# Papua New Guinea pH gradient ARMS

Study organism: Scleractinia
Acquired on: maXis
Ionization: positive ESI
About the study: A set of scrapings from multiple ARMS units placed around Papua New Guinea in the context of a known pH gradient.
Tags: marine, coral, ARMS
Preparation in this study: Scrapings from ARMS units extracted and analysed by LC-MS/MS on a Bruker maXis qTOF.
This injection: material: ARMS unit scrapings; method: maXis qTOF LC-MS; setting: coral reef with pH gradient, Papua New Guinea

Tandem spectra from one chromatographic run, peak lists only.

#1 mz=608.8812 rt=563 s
**very strong, 50-100%** 200.952
**medium, 5-20%** 129.073 129.989 134.998 139.113 162.134 226.950 227.106 249.151 268.940 271.945 283.208 336.929 351.161 355.264 362.920 371.251 449.245 472.343 474.307 475.206 606.586

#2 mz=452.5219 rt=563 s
**very strong, 50-100%** 452.518
**medium, 5-20%** 105.068 107.085 109.104 117.994 123.115 149.129 158.959 173.080 200.949 205.201 224.880 240.273 242.282 334.175 361.235 385.185
**weak, 0-5%** 136.122 220.104 411.214 450.013 450.339

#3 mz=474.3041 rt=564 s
**very strong, 50-100%** 227.108
**strong, 20-50%** 270.115 474.302
**medium, 5-20%** 114.983 123.118 132.985 157.991 200.949 227.197 228.106 229.108 245.114 281.897 362.176 408.966 472.257
**weak, 0-5%** 109.102 132.969 242.930 249.133 361.186 437.220

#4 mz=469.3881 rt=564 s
**very strong, 50-100%** 469.386
**medium, 5-20%** 90.975 123.116 128.956 129.049 129.988 187.034 197.078 200.953 265.979 307.847 323.192 385.388 409.183 437.220 464.478 467.343 467.537
**weak, 0-5%** 401.797 402.324 464.328

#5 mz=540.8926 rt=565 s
**very strong, 50-100%** 200.951
**strong, 20-50%** 226.953 227.106 474.307
**medium, 5-20%** 112.072 142.934 228.119 248.992 285.232 286.019 310.929 407.277 452.813 473.386 492.304 509.348 520.562 522.503 532.334 537.607 538.385 538.777

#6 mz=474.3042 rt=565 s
**very strong, 50-100%** 227.106 474.301
**strong, 20-50%** 270.112
**medium, 5-20%** 135.001 158.961 200.952 222.868 228.110 245.117 246.123 313.125 440.242
**weak, 0-5%** 123.114 157.989 158.992 166.126 195.135 197.125 272.102 291.891 408.281 408.309

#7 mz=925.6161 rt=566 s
**very strong, 50-100%** 474.302
**strong, 20-50%** 475.304 476.302
**medium, 5-20%** 158.966 226.956 362.919 430.909 446.925 447.889 503.472 582.874 922.015
**weak, 0-5%** 211.095 243.942 447.922 448.901 498.899 515.885 658.425 679.976 735.904 769.493

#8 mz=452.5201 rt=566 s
**very strong, 50-100%** 452.519
**medium, 5-20%** 123.116 135.114 136.001 149.132 151.148 158.961 200.966 205.196 214.247 226.951 227.953 228.268 230.922 242.278 254.276 266.979 301.144 315.185 332.101 410.391 416.376

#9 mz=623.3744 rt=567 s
**very strong, 50-100%** 623.366
**strong, 20-50%** 158.963 353.199
**medium, 5-20%** 133.094 135.113 161.136 200.950 216.919 221.108 226.945 264.927 267.111 269.949 293.148 301.212 331.225 336.925 450.294 487.363 514.867 589.863 620.559

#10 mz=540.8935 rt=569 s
**very strong, 50-100%** 200.950
**medium, 5-20%** 119.083 158.960 174.951 214.085 225.088 226.946 227.957 239.085 242.934 252.881 268.925 288.232 310.925 336.928 378.899 407.321 407.350 446.150 460.259 471.332 538.264

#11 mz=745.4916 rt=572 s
**very strong, 50-100%** 336.925 745.490
**strong, 20-50%** 200.952 226.950 404.915 472.905 743.628
**medium, 5-20%** 106.953 265.956 268.942 299.272 362.918 380.308 409.307 419.272 430.922 472.947 473.914 491.271 683.452 690.379 741.554

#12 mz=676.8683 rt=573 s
**very strong, 50-100%** 200.951 336.923
**strong, 20-50%** 158.960 226.949 404.910
**medium, 5-20%** 121.097 175.028 227.944 243.929 265.972 287.160 349.101 349.164 362.916 405.923 418.201 421.218 446.906 466.559 592.328 667.001 674.641

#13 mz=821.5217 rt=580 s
**very strong, 50-100%** 821.524
**strong, 20-50%** 226.953
**medium, 5-20%** 158.961 223.984 243.092 265.956 268.968 336.928 367.909 386.210 395.349 430.909 441.297 458.396 510.891 515.906 518.300 551.389 619.370 752.509 763.517 818.611

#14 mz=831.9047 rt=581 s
**very strong, 50-100%** 466.536
**strong, 20-50%** 467.539
**medium, 5-20%** 158.962 182.086 226.950 243.939 352.889 404.249 404.913 410.298 413.272 421.917 462.870 468.542 515.899 557.879 559.863 645.562 828.572
**weak, 0-5%** 216.929 463.332 540.890

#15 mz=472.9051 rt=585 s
**very strong, 50-100%** 200.951
**strong, 20-50%** 226.947
**medium, 5-20%** 109.101 174.948 201.953 227.051 242.931 243.947 249.157 302.921 310.933 336.935 337.262 341.151 393.267 399.106 430.358 431.333 435.336 470.543 471.295 471.342

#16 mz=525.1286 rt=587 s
**very strong, 50-100%** 225.091 226.098 290.043 522.598 523.601
**strong, 20-50%** 113.977 243.108 291.065 324.015 461.184 461.192
**medium, 5-20%** 114.983 171.111 216.915 226.955 252.875 369.202 455.297 457.311 458.304 462.176 465.275

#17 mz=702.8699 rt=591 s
**very strong, 50-100%** 226.947
**strong, 20-50%** 362.922
**medium, 5-20%** 158.960 294.940 363.928 430.913 566.923 569.459
**weak, 0-5%** 159.963 216.913 227.951 229.745 237.122 244.958 297.049 362.189 383.851 411.134 498.897 523.358 569.858 700.446

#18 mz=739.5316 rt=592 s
**very strong, 50-100%** 226.950
**strong, 20-50%** 158.964 161.133 225.844 227.951 228.941 230.926 243.170 265.960 341.205 390.823 403.938 430.917 432.925 498.901 514.865 539.345 599.510 649.985 650.858 650.990 737.489

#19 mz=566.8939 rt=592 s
**very strong, 50-100%** 226.948
**strong, 20-50%** 158.962
**medium, 5-20%** 135.004 172.087 227.955 243.946 298.925 339.288 455.322
**weak, 0-5%** 159.967 169.096 197.129 198.133 199.137 227.103 228.946 237.162 294.926 347.134 388.881 498.362 525.440

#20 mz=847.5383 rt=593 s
**very strong, 50-100%** 226.945 847.534
**strong, 20-50%** 404.902 676.863 719.878
**medium, 5-20%** 150.123 158.961 189.133 200.944 233.021 242.921 294.936 336.924 362.924 368.205 466.544 469.186 590.126 608.884 684.814 793.805 845.561

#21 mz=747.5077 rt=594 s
**very strong, 50-100%** 200.951 226.948 336.923
**strong, 20-50%** 150.129 158.967 242.920 294.940 337.921 404.915 409.318 446.905 447.907 462.907 481.564 583.898 660.817 678.600 679.601 696.970 698.447 744.396 744.532

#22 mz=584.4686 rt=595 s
**very strong, 50-100%** 584.468
**strong, 20-50%** 224.138
**medium, 5-20%** 106.953 113.022 158.964 174.933 191.147 200.951 209.117 226.948 242.931 243.946 256.128 257.156 279.203 282.151 288.080 347.103 381.144 404.926 485.254 580.742

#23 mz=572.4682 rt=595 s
**very strong, 50-100%** 572.468
**strong, 20-50%** 158.964
**medium, 5-20%** 109.104 129.988 139.122 146.897 154.972 163.149 226.957 228.949 231.161 235.115 235.136 265.200 285.060 337.925 388.853 433.250 569.524 570.343 570.390 570.918

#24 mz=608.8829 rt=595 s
**very strong, 50-100%** 200.952
**strong, 20-50%** 336.920
**medium, 5-20%** 107.968 129.993 130.993 158.964 202.954 226.950 241.199 257.150 265.961 268.941 282.227 321.191 323.052 333.952 353.177 404.913 541.454 606.645 606.679 607.331

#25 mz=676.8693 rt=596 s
**very strong, 50-100%** 200.948 226.949 336.927
**strong, 20-50%** 219.101 269.215 293.161 393.281 404.913 472.901 514.882 566.897
**medium, 5-20%** 158.966 175.959 227.962 250.164 263.204 268.937 294.939 336.146 337.855 385.192 620.455

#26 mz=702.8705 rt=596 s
**very strong, 50-100%** 226.950
**strong, 20-50%** 294.936 362.927
**medium, 5-20%** 158.964 227.954 228.956 363.925 430.912 431.904 569.458
**weak, 0-5%** 222.908 249.091 301.174 341.240 344.224 364.925 368.177 379.922 430.845 449.969 455.300 504.507

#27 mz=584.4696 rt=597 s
**very strong, 50-100%** 226.949 584.467
**strong, 20-50%** 106.950 158.962 200.945 224.137 336.925 351.246
**medium, 5-20%** 113.028 181.080 202.962 243.952 257.165 310.169 310.926 362.925 387.108 402.298 406.318 581.412 582.276 582.319

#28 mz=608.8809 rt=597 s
**very strong, 50-100%** 200.950 336.926
**strong, 20-50%** 158.966 226.951 265.964 404.913
**medium, 5-20%** 69.887 197.964 201.960 266.962 294.937 333.952 337.920 362.922 393.280 420.907 473.913 474.966 541.402 579.892 606.408 607.377

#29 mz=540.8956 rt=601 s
**very strong, 50-100%** 200.954
**strong, 20-50%** 226.946 227.100
**medium, 5-20%** 114.985 124.118 129.987 142.941 166.026 198.951 201.949 242.920 243.945 245.129 268.940 284.294 307.187 338.240 403.245 427.334 430.248 431.237 492.572

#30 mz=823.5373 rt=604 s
**very strong, 50-100%** 823.528
**medium, 5-20%** 137.050 165.087 166.080 214.090 226.953 238.133 247.086 336.933 352.897 367.259 368.243 401.936 404.922 443.916 472.905 498.905 540.873 554.912 671.620 761.844 803.842

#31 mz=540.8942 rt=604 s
**very strong, 50-100%** 200.953
**strong, 20-50%** 158.964 227.106
**medium, 5-20%** 121.104 148.942 198.132 202.181 206.160 243.935 256.264 265.964 270.981 275.898 282.285 284.288 295.237 298.921 356.270 363.933 369.876 418.853 499.261

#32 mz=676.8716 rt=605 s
**very strong, 50-100%** 336.926 404.915
**strong, 20-50%** 106.955 158.963 200.954 268.941 270.976 337.936 338.933 362.925 430.917 472.900
**medium, 5-20%** 263.128 265.961 268.847 333.943 338.959 431.923 537.929 548.290 607.471 673.501

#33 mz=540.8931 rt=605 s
**very strong, 50-100%** 200.952
**medium, 5-20%** 95.050 129.987 150.120 158.965 197.979 201.959 202.955 226.098 226.952 227.095 243.170 265.965 268.899 270.968 271.992 297.283 302.013 310.934 311.269 522.526 538.614

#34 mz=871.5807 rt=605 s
**very strong, 50-100%** 226.952 871.573
**strong, 20-50%** 158.964 430.913 593.278 594.282
**medium, 5-20%** 145.099 226.981 301.214 304.036 336.932 362.922 396.902 404.915 572.895 588.573 595.289 599.507 634.870 754.836 802.542 802.581

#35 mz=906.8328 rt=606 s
**very strong, 50-100%** 226.952 362.927 430.916
**strong, 20-50%** 294.942 498.905 566.901
**medium, 5-20%** 158.968 231.066 332.026 365.208 404.948 431.914 500.834 515.888 548.053 636.863 672.382 686.935 702.876 773.528 801.478 903.565

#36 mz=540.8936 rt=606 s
**very strong, 50-100%** 200.951
**strong, 20-50%** 129.990
**medium, 5-20%** 93.079 135.004 135.112 158.964 226.952 227.115 243.220 261.150 264.968 265.966 285.297 311.930 332.334 341.158 359.189 366.967 427.147 538.470 538.839 539.307

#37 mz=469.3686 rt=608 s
**very strong, 50-100%** 466.533 467.539
**strong, 20-50%** 129.985 469.366
**medium, 5-20%** 158.964 160.045 167.005 197.970 214.250 221.998 226.957 242.276 247.242 260.018 265.963 270.307 273.141 279.171 329.173 342.315 423.317 467.344

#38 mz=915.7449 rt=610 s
**very strong, 50-100%** 469.369 470.367
**medium, 5-20%** 226.949 294.941 329.238 362.922 404.918 436.338 445.986 449.346 459.234 469.509 471.359 471.379 543.383 608.889 650.934 702.861 786.869 796.495 849.558 913.581

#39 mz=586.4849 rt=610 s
**very strong, 50-100%** 586.483
**medium, 5-20%** 119.087 129.989 135.112 145.099 158.964 173.128 175.147 182.153 200.952 221.973 226.954 243.941 245.082 294.243 299.204 313.277 318.203 336.921 413.944 447.396 543.189

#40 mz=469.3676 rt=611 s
**very strong, 50-100%** 466.538 467.538
**strong, 20-50%** 129.990
**medium, 5-20%** 176.972 197.982 214.251 223.897 242.281 265.960 270.307 355.134 427.361 428.357 429.333 445.084 467.107 467.262

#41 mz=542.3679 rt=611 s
**very strong, 50-100%** 200.954 270.113
**strong, 20-50%** 226.955 227.108 542.369
**medium, 5-20%** 157.982 158.955 173.078 184.890 228.110 228.952 242.249 274.192 275.125 296.292 298.904 300.286 320.871 336.938 338.120 485.335 490.835

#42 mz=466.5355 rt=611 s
**very strong, 50-100%** 466.535
**strong, 20-50%** 427.357
**medium, 5-20%** 120.053 128.961 129.987 158.961 197.968 207.024 215.248 226.958 237.109 242.291 259.191 260.940 319.184 336.336 391.138 395.313 399.264 401.299 424.321 464.290

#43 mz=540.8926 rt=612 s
**very strong, 50-100%** 200.951
**strong, 20-50%** 157.986 227.109 270.111
**medium, 5-20%** 129.986 133.980 135.004 158.966 197.972 198.000 198.138 201.014 226.945 268.956 285.298 314.891 371.236 379.309 516.342 538.575 538.602 539.359

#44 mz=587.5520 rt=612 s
**very strong, 50-100%** 587.551
**strong, 20-50%** 226.952
**medium, 5-20%** 90.981 108.954 147.116 158.962 189.165 197.967 200.953 211.211 265.954 278.256 298.907 336.925 382.147 404.909 451.305 523.384 535.437 553.482 556.351 584.907

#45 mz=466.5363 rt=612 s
**very strong, 50-100%** 466.534
**medium, 5-20%** 123.039 128.951 129.988 158.962 226.956 284.818 329.176 425.329 427.354
**weak, 0-5%** 59.958 160.203 261.145 321.783 333.113 394.386 428.354 429.315 430.004 464.348

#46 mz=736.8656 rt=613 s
**very strong, 50-100%** 226.951 362.928
**strong, 20-50%** 158.964 430.912 499.914 625.434 667.539 720.600
**medium, 5-20%** 242.920 265.965 270.971 292.262 293.154 294.942 363.932 432.927 464.897 498.910 595.874 600.430 601.626 733.538

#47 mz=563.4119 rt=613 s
**very strong, 50-100%** 158.962 226.950
**strong, 20-50%** 285.109 563.407
**medium, 5-20%** 133.098 175.104 204.201 224.928 226.905 227.962 239.105 267.096 268.094 282.298 286.105 287.120 306.197 357.142 362.933 420.875 429.329 494.402

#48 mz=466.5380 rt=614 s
**very strong, 50-100%** 466.535
**strong, 20-50%** 129.989 158.963
**medium, 5-20%** 127.109 133.101 162.130 226.949 235.129 315.006 323.172 332.150 355.127 363.240 391.162 407.230 411.256 424.318 427.332 431.246 463.720 463.965
**weak, 0-5%** 464.711

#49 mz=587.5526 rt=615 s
**very strong, 50-100%** 226.949
**strong, 20-50%** 200.950 281.042 355.268 519.251
**medium, 5-20%** 129.047 133.061 158.963 179.968 201.797 228.149 244.923 245.989 257.144 308.147 350.259 351.343 381.121 554.320 557.468 585.409 585.619

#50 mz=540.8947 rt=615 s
**very strong, 50-100%** 200.948
**strong, 20-50%** 158.958 226.946
**medium, 5-20%** 116.053 129.983 137.133 216.927 227.951 235.137 243.940 264.158 265.966 268.295 271.161 279.147 294.939 310.177 312.945 321.138 428.182 538.586 538.658

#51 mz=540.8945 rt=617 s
**very strong, 50-100%** 200.948
**strong, 20-50%** 265.957 336.926 404.918
**medium, 5-20%** 119.085 123.041 129.988 160.111 167.067 226.947 268.944 278.210 297.291 312.258 332.143 339.140 339.925 378.897 445.371 500.353 538.273 538.816

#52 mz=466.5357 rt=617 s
**very strong, 50-100%** 466.530
**medium, 5-20%** 116.051 124.934 129.986 158.965 163.076 179.069 226.948 237.102 427.884 447.406 462.680 464.347
**weak, 0-5%** 188.119 210.096 289.153 294.928 331.219 401.297 423.343 463.297 464.905

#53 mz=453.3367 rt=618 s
**very strong, 50-100%** 187.035
**medium, 5-20%** 158.986 186.990 188.178 196.204 200.969 226.944 228.961 314.111 371.148 385.306 386.314 389.281 411.324 412.300 450.401 453.332
**weak, 0-5%** 188.036 198.104 346.111 451.276

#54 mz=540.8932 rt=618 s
**very strong, 50-100%** 200.952
**strong, 20-50%** 129.986 158.964
**medium, 5-20%** 134.998 150.125 153.127 174.954 217.103 226.876 242.245 269.077 270.107 270.976 310.924 336.942 473.377 475.371 479.219 520.579 537.908 538.569 539.384

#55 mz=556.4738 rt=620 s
**very strong, 50-100%** 556.473
**medium, 5-20%** 110.056 129.989 148.074 158.961 184.887 200.954 216.921 217.086 226.943 262.258 313.183 334.132 403.047 411.324 512.299
**weak, 0-5%** 162.081 189.160 256.073 288.133 297.176 485.356

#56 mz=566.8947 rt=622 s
**very strong, 50-100%** 226.952
**strong, 20-50%** 158.964
**medium, 5-20%** 95.090 151.109 160.964 247.242 262.249 282.280 311.250 359.259
**weak, 0-5%** 120.094 121.104 129.986 163.146 227.971 244.126 253.195 283.215 327.334 362.917 547.459 565.326

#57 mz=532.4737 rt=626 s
**very strong, 50-100%** 124.899 177.153 226.948 254.201 329.242 338.907 362.932 530.532
**strong, 20-50%** 113.864 135.006 147.118 158.962 224.091 227.951 228.950 230.930 233.170 264.269 373.341 395.313 455.340 529.367

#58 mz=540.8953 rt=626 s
**very strong, 50-100%** 200.948
**strong, 20-50%** 140.956 226.953
**medium, 5-20%** 150.124 158.962 161.017 187.029 197.974 201.950 202.990 265.957 268.942 277.180 299.304 362.913 408.298 421.235 429.207 470.356 508.549 538.541 539.341

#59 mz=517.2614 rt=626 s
**very strong, 50-100%** 517.258
**medium, 5-20%** 106.948 158.959 226.947 300.945
**weak, 0-5%** 107.965 174.943 175.952 228.956 265.966 271.211 393.290 410.190 428.290 449.220 451.797 477.322 487.241 488.216 490.411 515.245 515.384

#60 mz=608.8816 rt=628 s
**very strong, 50-100%** 226.949 336.923
**strong, 20-50%** 164.919 200.952 265.962 270.968 294.936 337.181 404.913 469.930
**medium, 5-20%** 129.988 150.129 177.084 231.200 239.979 265.095 354.190 357.216 539.225 605.415 605.508 606.441

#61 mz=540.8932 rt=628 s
**very strong, 50-100%** 200.951
**strong, 20-50%** 142.936 158.966 226.945 265.957
**medium, 5-20%** 129.987 159.966 160.964 175.940 201.152 203.061 252.874 253.264 259.218 273.143 366.910 482.359 504.291 520.591 524.439 538.398 538.588

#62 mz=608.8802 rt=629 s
**very strong, 50-100%** 200.952
**strong, 20-50%** 129.983 164.918 226.952 265.954 336.924 606.489
**medium, 5-20%** 150.127 158.962 182.927 184.883 201.953 202.954 205.111 243.941 262.247 267.964 310.915 341.206 361.301 362.926 366.887

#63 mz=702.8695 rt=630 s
**very strong, 50-100%** 226.951
**strong, 20-50%** 362.929
**medium, 5-20%** 158.967 227.952 294.940 363.927 430.918 498.912
**weak, 0-5%** 150.126 200.953 254.205 293.927 331.157 361.157 431.213 431.922 432.926 437.322 460.030 499.909 572.869 604.558
